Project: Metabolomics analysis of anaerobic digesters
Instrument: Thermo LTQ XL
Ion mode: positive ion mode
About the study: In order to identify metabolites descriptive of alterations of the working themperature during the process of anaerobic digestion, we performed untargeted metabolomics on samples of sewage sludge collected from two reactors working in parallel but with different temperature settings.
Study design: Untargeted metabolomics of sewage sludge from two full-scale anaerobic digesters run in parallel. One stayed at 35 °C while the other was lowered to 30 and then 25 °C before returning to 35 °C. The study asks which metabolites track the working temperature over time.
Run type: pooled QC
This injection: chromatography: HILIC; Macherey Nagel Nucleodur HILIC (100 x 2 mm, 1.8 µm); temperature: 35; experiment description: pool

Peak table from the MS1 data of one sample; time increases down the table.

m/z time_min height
281.189 10.02 7.6e4
246.206 10.02 3.0e4
247.057 10.02 2.6e4
330.151 10.02 2.6e4
202.154 10.02 1.7e4
204.141 10.02 1.4e4
165.109 10.03 2.7e5
449.216 10.03 7.0e4
122.081 10.03 1.1e4
146.099 10.03 9.3e3
144.101 10.05 5.3e4
289.113 10.05 1.8e4
343.022 10.05 1.7e4
222.112 10.05 1.5e4
269.100 10.05 1.2e4
83.060 10.05 7.6e3
286.107 10.06 4.3e4
286.096 10.06 1.3e4
303.057 10.08 1.1e5
414.321 10.08 2.9e4
401.036 10.09 1.2e4
303.087 10.11 5.2e4
320.074 10.11 3.1e4
320.085 10.12 9.0e4
321.090 10.12 6.1e4
320.107 10.12 2.9e4
605.127 10.14 3.3e5
307.059 10.14 3.4e4
458.346 10.15 3.1e4
285.973 10.15 1.3e4
82.096 10.15 1.3e4
79.840 10.15 9.5e3
303.082 10.17 8.8e4
303.053 10.17 8.2e4
303.091 10.17 5.0e4
303.045 10.17 4.9e4
630.668 10.17 3.3e4
303.092 10.17 2.9e4
364.091 10.17 2.0e4
613.640 10.17 1.8e4
